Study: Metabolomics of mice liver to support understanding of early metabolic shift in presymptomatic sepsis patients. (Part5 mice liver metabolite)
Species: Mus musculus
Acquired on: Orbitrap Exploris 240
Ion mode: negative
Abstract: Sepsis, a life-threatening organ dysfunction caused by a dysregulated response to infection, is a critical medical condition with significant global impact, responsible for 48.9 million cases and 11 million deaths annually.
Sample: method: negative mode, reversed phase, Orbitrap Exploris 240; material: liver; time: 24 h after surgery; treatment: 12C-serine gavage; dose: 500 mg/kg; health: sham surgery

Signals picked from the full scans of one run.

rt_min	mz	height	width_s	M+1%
7.23	551.252	5.7e4	3	-
7.23	319.130	5.4e4	3	-
7.24	211.098	3.3e5	4	13
7.24	520.192	9.4e4	3	-
7.24	167.108	7.6e4	5	-
7.24	294.982	4.5e4	3	-
7.25	185.082	1.7e5	4	-
7.25	557.331	1.5e5	3	-
7.25	603.337	1.3e5	3	-
7.25	183.005	1.2e5	3	-
7.25	720.353	1.1e5	3	-
7.25	747.372	9.5e4	3	-
7.25	360.239	5.4e4	3	-
7.25	910.527	5.3e4	2	-
7.26	593.308	1.5e5	3	34
7.26	249.032	1.3e5	3	-
7.26	684.373	1.0e5	3	39
7.26	671.324	9.5e4	3	39
7.26	730.382	8.8e4	3	-
7.26	620.327	6.8e4	3	-
7.26	127.870	5.9e4	19	-
7.27	390.240	3.2e5	4	19
7.27	309.963	2.7e5	3	-
7.27	299.935	1.0e5	3	-
7.27	125.873	1.0e5	19	-
7.27	215.868	1.0e5	19	-
7.27	102.934	5.6e4	5	-
7.27	243.124	5.2e4	6	-
7.27	504.233	4.8e4	4	43
7.29	241.039	3.0e5	3	-
7.29	125.097	1.7e5	3	-
7.29	224.027	1.2e5	3	-
7.29	332.020	1.0e5	3	-
7.29	209.079	8.8e4	2	-
7.29	287.023	8.7e4	2	-
7.29	225.025	7.2e4	3	-
7.29	299.096	5.9e4	4	-
7.29	329.927	5.8e4	3	-
7.29	328.026	5.2e4	2	-
7.30	339.956	2.1e5	3	17
7.30	429.251	7.6e4	5	-
7.30	225.008	4.6e4	3	-
7.31	543.244	1.2e5	3	-
7.31	492.247	6.3e4	3	-
7.31	155.071	4.7e4	3	-
7.32	475.256	1.0e5	3	-
7.32	348.051	8.8e4	3	-
7.32	424.224	7.6e4	3	-
7.32	255.070	6.9e4	3	-
7.34	271.166	7.9e4	3	-
7.34	402.261	6.4e4	5	21
7.34	717.395	5.6e4	3	-
7.35	734.410	1.4e5	3	48
7.35	616.336	1.0e5	3	31
7.35	145.087	7.7e4	3	-
7.36	214.145	3.0e5	3	11
7.36	303.145	8.4e4	3	-
7.37	231.124	1.2e5	3	-
7.39	524.165	1.5e5	3	-
7.39	371.255	1.1e5	3	-
7.40	236.096	3.3e5	3	-
7.40	255.062	8.4e4	3	-
7.40	499.314	4.6e4	3	-
7.41	625.430	1.6e5	3	-
7.41	241.039	1.6e5	3	-
7.41	434.233	1.2e5	3	18
7.41	241.073	1.1e5	3	-
7.41	671.436	1.0e5	3	-
7.41	224.027	7.7e4	3	-
7.41	225.025	6.9e4	3	-
7.41	388.228	6.3e4	3	-
7.42	185.082	1.5e5	4	-
7.42	944.831	6.3e4	3	-
7.42	945.167	4.9e4	3	-
7.43	599.274	2.9e5	3	31
7.43	521.258	2.6e5	3	24
7.43	548.277	2.0e5	3	27
7.43	210.077	7.3e4	3	-
7.43	544.264	6.7e4	3	-
7.44	813.456	7.9e4	3	43
7.44	251.129	4.9e4	3	-
7.45	243.171	6.0e4	4	-
7.46	299.027	2.5e5	3	-
7.46	300.026	5.2e4	3	-
7.48	416.277	3.0e5	3	22
7.48	370.271	1.5e5	3	-
7.48	386.230	8.2e4	3	-
7.48	431.229	6.7e4	3	-
7.48	403.197	5.5e4	4	-
7.50	165.979	1.9e5	3	-
7.50	159.103	8.1e4	3	-
7.51	102.949	2.7e5	10	-
7.52	512.269	1.2e5	3	31
7.52	168.103	5.0e4	3	-
7.53	655.368	6.8e4	3	-
7.53	435.958	5.7e4	3	-
7.54	185.118	1.1e5	3	-
7.54	269.086	6.4e4	3	-
7.56	228.160	3.2e5	3	-
7.56	188.951	6.8e4	3	-
7.56	294.065	6.5e4	3	-
7.56	144.962	6.2e4	3	-
7.56	190.948	5.4e4	3	-
7.58	417.213	1.0e5	3	35
7.59	250.976	2.5e5	3	-
7.59	134.987	1.6e5	3	-
7.59	152.035	7.9e4	3	-
7.60	345.155	1.3e5	3	-
7.60	287.150	6.5e4	3	-
7.62	159.103	5.4e4	3	-
7.63	225.113	4.7e4	3	-
7.64	221.082	9.2e4	3	-
7.66	371.244	5.2e4	3	-
7.67	325.166	6.0e4	3	-
7.68	241.145	4.8e4	9	-
7.68	413.192	4.8e4	3	-
7.69	431.229	2.8e5	3	24
7.69	345.228	5.8e4	3	-
7.70	329.085	1.4e5	3	-
7.70	373.045	5.2e4	3	-
7.71	415.234	7.2e4	3	-
7.72	199.134	2.4e5	3	-
7.72	173.118	1.0e5	4	-
7.72	283.101	7.1e4	3	-
7.72	342.101	6.2e4	3	-
7.72	433.104	5.8e4	3	-
7.73	127.870	2.0e5	7	-
7.73	298.047	2.0e5	3	-
7.73	249.113	1.7e5	4	-
7.73	387.099	1.6e5	3	-
7.73	299.044	1.5e5	4	-
7.73	315.058	1.3e5	4	-
7.73	371.104	5.5e4	3	-
7.74	281.027	1.6e5	3	-
7.74	227.129	9.6e4	3	-
7.74	223.028	9.2e4	4	-
7.74	295.155	4.7e4	4	-
7.74	301.166	4.7e4	4	-
7.75	384.861	8.1e4	77	-
7.77	426.968	1.2e5	3	-
7.77	348.220	8.7e4	3	-
7.77	416.207	7.5e4	3	-
7.77	171.947	6.2e4	3	-
7.79	253.145	1.4e5	3	-
7.79	209.155	5.6e4	3	-
7.79	442.167	5.3e4	24	-
7.80	459.981	1.5e5	3	-
7.80	211.134	6.7e4	6	-
7.80	102.934	6.7e4	21	-
7.81	193.087	1.1e5	3	-
7.82	462.878	1.2e5	65	-
7.83	396.960	3.4e5	3	25
7.83	381.987	2.3e5	3	-
7.83	451.969	1.4e5	3	-
7.83	363.925	1.0e5	3	-
7.83	371.958	7.9e4	3	-
7.83	484.915	7.5e4	3	-
7.83	447.980	5.3e4	3	-
7.83	365.922	5.0e4	3	-
7.85	229.145	1.4e5	3	-
7.86	608.809	1.2e5	75	-
7.86	530.866	7.8e4	37	-
7.86	411.881	7.3e4	46	-
7.86	315.229	6.7e4	3	-
7.86	101.981	6.4e4	21	-
7.86	102.934	6.2e4	3	-
7.89	514.285	1.4e5	3	-
7.91	315.181	1.1e5	3	-
7.91	222.950	6.0e4	7	-
7.91	294.954	5.2e4	75	-
7.92	420.251	1.3e5	3	-
7.92	129.976	9.5e4	78	-
7.92	542.822	8.8e4	75	-
7.93	102.934	6.9e4	9	-
7.93	121.905	5.9e4	5	-
7.93	452.923	5.4e4	77	-
7.93	241.914	4.7e4	13	-
7.94	127.942	4.9e4	52	-
7.95	276.874	4.7e4	46	-
7.98	428.070	2.2e5	3	-
7.98	438.099	1.9e5	3	-
7.98	407.169	1.4e5	3	-
7.98	239.067	1.3e5	4	-
7.98	418.041	8.9e4	3	-
7.98	223.134	8.0e4	3	-
7.98	180.067	6.9e4	3	-
7.99	571.321	6.5e4	3	-
7.99	316.801	6.2e4	60	-
7.99	539.295	5.4e4	3	-
8.00	435.206	8.6e4	4	-
8.00	478.777	5.4e4	85	-
8.02	239.129	3.4e5	3	-
8.02	195.139	1.1e5	3	-
8.03	331.249	2.9e5	3	-
8.03	473.996	1.1e5	7	34
8.03	463.968	6.3e4	4	-
8.03	152.978	4.7e4	25	-
8.04	275.906	7.8e4	57	-
8.04	437.222	6.3e4	5	-
8.05	429.988	2.0e5	3	-
